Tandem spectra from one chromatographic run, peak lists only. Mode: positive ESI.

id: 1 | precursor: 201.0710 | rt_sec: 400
m/z            intensidade
158.9688       43.2
169.0471       18.5
176.9802       41.8
178.0563       56.8
187.0612       67.8
192.0622       19.8
194.9928       16.3
197.0584       16.7
199.0651       34.8
201.0746       100.0
END

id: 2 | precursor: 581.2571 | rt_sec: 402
m/z            intensidade
220.8924       1.8
227.1243       4.1
337.1037       10.4
355.1313       5.6
382.7768       1.6
395.1677       6.2
428.1325       1.8
438.3285       1.5
579.2513       3.2
581.2554       100.0
END

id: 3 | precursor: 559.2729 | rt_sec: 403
m/z            intensidade
111.0422       22.2
161.0954       19.7
187.0943       23.3
187.1142       15.8
291.1845       15.1
333.1801       17.6
367.1874       27.6
507.5040       20.1
557.2735       20.4
559.2723       100.0
END

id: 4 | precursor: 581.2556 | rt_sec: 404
m/z            intensidade
278.9937       13.1
337.1073       14.4
386.8886       15.1
447.3412       11.5
460.4073       12.1
479.7978       12.1
486.9915       11.8
560.7242       13.1
579.2617       30.2
581.2562       100.0
END

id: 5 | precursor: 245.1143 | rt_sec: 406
m/z            intensidade
84.9514        9.3
162.0599       6.9
175.0342       13.2
189.0496       15.6
200.9462       7.8
206.1254       10.2
213.0896       12.9
226.0634       7.2
227.1618       7.2
245.1180       100.0
END

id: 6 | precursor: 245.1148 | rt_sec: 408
m/z            intensidade
131.0473       22.8
153.0690       9.1
159.0419       10.2
159.0723       10.6
172.9563       9.4
189.0464       9.1
203.1310       13.4
230.9304       13.0
243.1013       15.4
245.1179       100.0
END

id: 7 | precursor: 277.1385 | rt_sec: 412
m/z            intensidade
146.9690       8.1
156.0349       26.0
211.9841       8.1
216.9405       13.5
229.9928       12.2
231.0105       9.4
234.9476       28.9
250.9314       8.6
260.8886       8.3
277.1353       100.0
END

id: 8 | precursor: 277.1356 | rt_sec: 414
m/z            intensidade
99.9852        26.9
156.0358       24.8
167.0187       17.1
188.9682       23.5
216.9376       20.5
229.9915       44.4
234.9516       33.3
252.9216       26.1
252.9613       37.6
277.1319       100.0
END

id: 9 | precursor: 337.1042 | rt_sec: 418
m/z            intensidade
158.9285       7.7
216.8864       5.8
229.0859       6.7
291.9128       6.2
293.1429       7.7
294.9134       10.6
298.1988       7.5
308.9077       11.4
316.9066       6.2
337.1021       100.0
END

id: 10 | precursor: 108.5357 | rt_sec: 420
m/z            intensidade
86.9973        100.0
88.0212        61.5
95.0026        88.5
END

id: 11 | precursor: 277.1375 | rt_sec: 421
m/z            intensidade
131.0016       14.6
167.0223       18.1
229.9934       38.4
231.9277       16.2
233.0422       13.3
234.9516       20.6
243.0997       13.0
252.9603       14.9
264.0724       12.7
277.1388       100.0
END

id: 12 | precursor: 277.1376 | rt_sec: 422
m/z            intensidade
99.9850        11.3
149.0081       8.5
156.0337       10.1
179.0709       6.8
203.0234       8.0
229.9921       16.7
234.9517       20.2
252.9527       5.7
253.0072       10.8
277.1354       100.0
END

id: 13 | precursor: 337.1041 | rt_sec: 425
m/z            intensidade
300.2488       11.4
304.8976       11.6
307.8863       9.3
309.9112       9.0
317.0265       9.7
326.4002       7.8
328.9359       7.6
330.8597       7.8
335.1285       8.8
337.1017       100.0
END

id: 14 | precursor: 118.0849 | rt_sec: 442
m/z            intensidade
76.0246        10.3
118.0858       100.0
END

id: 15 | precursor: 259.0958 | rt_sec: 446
m/z            intensidade
189.0559       7.1
205.0464       9.0
217.0458       10.3
219.0647       6.9
227.0722       8.9
228.0762       7.7
229.0488       10.0
241.0791       7.1
252.9460       25.2
259.0928       100.0
END

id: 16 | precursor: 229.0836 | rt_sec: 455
m/z            intensidade
115.0503       3.7
131.0489       4.1
159.0437       6.0
175.0360       10.5
200.9365       6.3
201.0487       3.9
208.0620       6.5
213.0535       7.2
214.0585       6.9
229.0832       100.0
END

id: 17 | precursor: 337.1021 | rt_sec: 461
m/z            intensidade
124.0471       7.7
193.0782       7.9
230.9039       14.3
268.9435       8.7
296.9221       10.1
308.9071       14.8
312.9294       9.3
313.1950       7.9
313.9178       7.7
337.1023       100.0
END

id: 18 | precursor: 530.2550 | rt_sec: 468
m/z            intensidade
131.0475       8.7
189.0539       99.7
190.0589       15.1
203.0697       23.2
255.1005       12.4
283.1302       22.5
309.1480       11.2
485.1949       100.0
486.1999       19.8
530.2606       11.0
END

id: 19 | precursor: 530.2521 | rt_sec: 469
m/z            intensidade
189.0529       100.0
190.0567       14.1
203.0670       31.1
229.0812       13.8
255.1003       17.7
283.1311       30.8
309.1453       13.6
485.1955       98.1
486.2010       19.0
530.2489       16.9
END

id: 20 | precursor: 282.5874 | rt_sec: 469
m/z            intensidade
155.0850       17.2
177.0441       16.3
194.0579       9.3
262.0786       19.8
270.8441       10.5
271.0284       12.5
271.0788       100.0
272.0861       11.0
280.0833       35.2
281.0771       16.9
END

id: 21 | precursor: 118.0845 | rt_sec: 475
m/z            intensidade
116.9693       6.9
117.9778       6.7
118.0853       100.0
118.1190       19.6
END

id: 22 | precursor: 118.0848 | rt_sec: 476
m/z            intensidade
110.9751       4.8
118.0849       100.0
END

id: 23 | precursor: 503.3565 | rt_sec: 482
m/z            intensidade
95.0842        30.0
107.0834       25.6
159.0313       24.9
163.1457       47.9
177.0413       22.1
195.0525       35.1
203.1774       31.6
235.0858       33.2
379.2131       100.0
380.2175       18.4
END

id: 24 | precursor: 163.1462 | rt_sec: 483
m/z            intensidade
79.0515        2.4
81.0684        17.6
82.0727        2.5
93.0689        2.2
95.0819        3.1
107.0829       16.0
108.0869       2.5
121.1007       3.8
135.1127       2.7
163.1464       100.0
END

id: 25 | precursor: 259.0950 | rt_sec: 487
m/z            intensidade
189.0525       6.2
198.9236       7.6
202.0308       7.0
203.0715       6.0
217.0462       11.5
219.0683       7.4
229.0468       16.5
243.9342       7.2
252.9489       15.5
259.0912       100.0
END

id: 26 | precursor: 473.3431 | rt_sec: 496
m/z            intensidade
145.0255       17.3
307.8618       15.3
340.8795       15.8
342.9085       14.4
423.4060       15.8
428.0786       17.3
431.3452       15.3
432.9499       15.3
441.1442       19.8
473.3423       100.0
END

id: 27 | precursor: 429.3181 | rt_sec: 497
m/z            intensidade
149.0963       14.3
262.9251       12.0
291.9432       11.3
339.8821       12.0
363.9578       12.6
368.8781       13.6
389.8493       20.6
409.2326       11.6
409.6967       13.3
429.3165       100.0
END

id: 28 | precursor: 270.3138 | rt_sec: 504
m/z            intensidade
125.1053       8.9
185.9924       8.6
220.9464       9.3
222.9355       10.3
228.1004       8.2
230.9238       14.1
246.0513       10.0
253.2222       8.9
267.9446       11.0
270.3121       100.0
END

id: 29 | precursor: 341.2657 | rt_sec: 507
m/z            intensidade
155.1872       8.7
224.9805       5.5
255.8459       6.0
266.9307       6.4
275.9753       6.0
303.1031       6.6
307.0997       6.4
309.9020       11.5
329.8954       14.9
341.2653       100.0
END

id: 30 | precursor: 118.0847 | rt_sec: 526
m/z            intensidade
108.0181       7.9
114.9682       5.9
118.0841       100.0
END

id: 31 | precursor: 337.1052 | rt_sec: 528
m/z            intensidade
105.0317       10.9
251.0207       9.4
277.0908       10.5
279.2210       10.1
294.9121       14.1
300.9025       10.1
308.9044       22.8
310.9050       12.7
335.1878       15.9
337.1018       100.0
END

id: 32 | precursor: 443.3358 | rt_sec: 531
m/z            intensidade
137.0272       4.0
252.8991       4.6
287.3253       4.1
359.8626       9.7
360.8770       5.6
362.7796       4.8
366.8440       7.8
366.8780       4.8
403.1869       16.0
443.3293       100.0
END

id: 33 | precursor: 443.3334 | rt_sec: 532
m/z            intensidade
288.2223       3.5
304.3438       4.3
329.8886       3.6
381.1704       3.3
402.9521       3.5
403.1850       15.8
404.1845       5.3
432.0074       3.4
441.1879       4.2
443.3310       100.0
END

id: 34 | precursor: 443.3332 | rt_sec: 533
m/z            intensidade
336.8887       9.2
355.0066       12.2
367.3673       8.6
385.8647       10.7
389.9489       10.7
400.8071       9.2
403.1831       10.4
404.1899       9.8
418.0102       8.9
443.3384       100.0
END

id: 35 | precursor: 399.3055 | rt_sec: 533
m/z            intensidade
292.9602       8.3
299.8916       8.3
314.8289       8.3
331.8625       9.1
339.3895       15.7
350.8585       8.5
368.8728       11.1
378.7658       11.1
380.3072       9.7
399.3068       100.0
END

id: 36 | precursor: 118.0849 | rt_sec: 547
m/z            intensidade
77.9254        1.9
118.0856       100.0
END

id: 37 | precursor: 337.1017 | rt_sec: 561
m/z            intensidade
99.9877        10.6
181.9276       15.5
194.9103       13.5
227.9475       13.0
243.9307       11.1
263.8929       11.6
265.1060       10.1
275.0939       22.2
294.9092       11.1
337.1018       100.0
END

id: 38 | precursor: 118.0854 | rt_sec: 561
m/z            intensidade
76.9242        4.7
97.9834        4.9
105.0147       4.9
118.0844       100.0
END

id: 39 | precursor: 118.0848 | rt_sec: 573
m/z            intensidade
77.9393        2.9
118.0836       100.0
END

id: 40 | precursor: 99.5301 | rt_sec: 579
m/z            intensidade
74.9408        35.2
79.0175        55.6
97.0052        62.9
98.0015        100.0
END

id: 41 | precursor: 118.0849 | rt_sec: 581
m/z            intensidade
96.9969        7.8
103.9545       6.4
115.0315       7.8
118.0864       100.0
END

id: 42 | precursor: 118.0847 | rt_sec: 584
m/z            intensidade
96.9945        3.7
118.0849       100.0
END

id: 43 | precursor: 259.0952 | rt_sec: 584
m/z            intensidade
84.9591        18.4
205.0496       43.6
215.0632       21.2
216.9301       13.6
229.0462       30.8
230.0512       16.0
234.9474       18.4
243.0636       14.4
248.9382       13.2
259.0921       100.0
END

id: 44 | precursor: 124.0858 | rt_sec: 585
m/z            intensidade
83.0586        6.1
84.9597        12.9
91.0251        4.7
97.0265        5.1
102.9666       4.0
107.0558       3.1
109.0349       7.7
124.0848       100.0
END

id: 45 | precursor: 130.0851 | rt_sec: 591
m/z            intensidade
79.8807        22.0
84.0755        28.8
87.0531        25.8
108.0153       32.6
109.0152       17.4
111.0202       100.0
119.0047       38.6
120.0224       66.7
120.9648       19.7
130.0832       93.9
END

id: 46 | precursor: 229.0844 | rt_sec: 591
m/z            intensidade
163.9669       12.2
175.0375       13.0
175.0579       9.2
185.0570       11.2
187.0354       11.2
192.9332       8.7
204.9630       17.5
211.0783       10.5
214.0571       10.0
229.0827       100.0
END

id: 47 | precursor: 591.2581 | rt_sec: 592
m/z            intensidade
408.8680       5.3
431.1887       5.4
461.2286       11.8
487.2456       12.2
503.2095       6.2
519.2371       6.4
533.2520       15.8
539.7582       5.4
589.2521       5.7
591.2613       100.0
END

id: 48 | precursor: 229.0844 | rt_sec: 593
m/z            intensidade
118.9659       7.4
142.9875       7.4
173.0574       13.2
175.0427       17.4
176.0402       11.2
183.0820       8.5
190.9935       10.9
201.9672       7.9
216.9018       8.8
229.0827       100.0
END

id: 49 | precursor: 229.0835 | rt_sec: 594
m/z            intensidade
119.0454       7.6
163.9362       9.3
174.9769       7.6
175.0382       13.2
191.0562       7.9
201.0496       10.3
206.1310       8.6
213.0573       19.2
227.0667       6.6
229.0857       100.0
END

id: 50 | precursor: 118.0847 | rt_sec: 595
m/z            intensidade
74.9297        4.2
113.0207       2.7
118.0840       100.0
END

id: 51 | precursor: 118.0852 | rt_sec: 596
m/z            intensidade
112.9472       5.9
118.0842       100.0
END

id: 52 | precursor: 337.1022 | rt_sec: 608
m/z            intensidade
199.9471       13.6
262.8146       12.3
272.8791       12.3
273.8958       11.5
286.8473       11.9
295.0492       11.5
327.1935       13.6
331.2126       11.5
335.2176       25.9
337.1031       100.0
END

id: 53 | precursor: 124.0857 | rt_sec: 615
m/z            intensidade
84.9607        2.5
102.9542       2.4
116.9694       3.0
124.0850       100.0
END

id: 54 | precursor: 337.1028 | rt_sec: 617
m/z            intensidade
95.0506        11.5
111.1133       11.5
177.1259       11.9
206.9277       13.3
272.9992       8.4
299.8951       12.4
308.8973       8.9
312.9669       11.9
317.0160       9.3
337.1037       100.0
END

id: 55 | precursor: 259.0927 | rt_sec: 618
m/z            intensidade
162.0522       6.8
205.0473       12.5
213.0534       7.3
216.9283       10.0
227.0669       10.3
234.9346       9.8
247.1738       8.6
252.9505       19.1
255.1338       7.6
259.0947       100.0
END

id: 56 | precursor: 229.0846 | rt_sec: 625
m/z            intensidade
108.9699       9.8
114.9522       7.1
124.0516       8.6
147.0244       7.7
159.0412       8.0
170.0648       7.4
181.9668       12.0
204.9464       8.6
226.1531       8.6
229.0829       100.0
END

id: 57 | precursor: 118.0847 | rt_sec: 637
m/z            intensidade
75.9243        5.3
76.9348        7.1
86.0069        10.0
99.0414        5.3
118.0835       100.0
END

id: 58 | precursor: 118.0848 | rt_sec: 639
m/z            intensidade
94.9417        2.7
112.9556       3.1
118.0857       100.0
END

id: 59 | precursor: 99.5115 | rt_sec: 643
m/z            intensidade
90.5068        23.2
97.0094        60.6
97.0282        25.2
97.5127        24.2
97.5251        36.4
99.5090        100.0
END

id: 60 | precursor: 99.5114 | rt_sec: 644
m/z            intensidade
88.0010        100.0
90.9473        28.8
96.9572        34.8
97.0064        95.5
97.0632        25.8
98.0095        100.0
END

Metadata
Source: Citrus sinensis
Instrument: maXis 4G
Preparation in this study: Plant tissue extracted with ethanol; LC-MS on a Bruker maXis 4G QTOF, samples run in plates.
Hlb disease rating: 3.5
Material: Leaf
Genotype: rootstock: Cleopatra Mandarin
Strain: Temple
Study: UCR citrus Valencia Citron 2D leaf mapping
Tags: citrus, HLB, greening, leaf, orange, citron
